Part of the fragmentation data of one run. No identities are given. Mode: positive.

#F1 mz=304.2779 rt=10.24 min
strong (>30%): 91.054 212.237
weak (<5%): 156.175

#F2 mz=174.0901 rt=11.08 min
strong (>30%): 92.037 133.063 174.090
medium (5-30%): 106.053 132.056 136.051 147.079
weak (<5%): 79.042 96.032 105.045 107.048 108.056 111.055 134.071

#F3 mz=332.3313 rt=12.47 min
strong (>30%): 91.054 136.112
medium (5-30%): 184.206 240.269 296.331
weak (<5%): 119.085 156.175 158.190 220.183

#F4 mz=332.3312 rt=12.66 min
strong (>30%): 91.054 136.112 240.269
medium (5-30%): 296.332
weak (<5%): 85.101 102.914 119.086 156.175 184.206 220.183 256.970 276.309 284.752 291.133

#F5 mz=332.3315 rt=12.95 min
strong (>30%): 91.054 136.112
medium (5-30%): 156.174 240.269 296.332
weak (<5%): 85.101 134.097 184.206 186.222

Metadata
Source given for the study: environmental samples
MS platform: Q Exactive
Preparation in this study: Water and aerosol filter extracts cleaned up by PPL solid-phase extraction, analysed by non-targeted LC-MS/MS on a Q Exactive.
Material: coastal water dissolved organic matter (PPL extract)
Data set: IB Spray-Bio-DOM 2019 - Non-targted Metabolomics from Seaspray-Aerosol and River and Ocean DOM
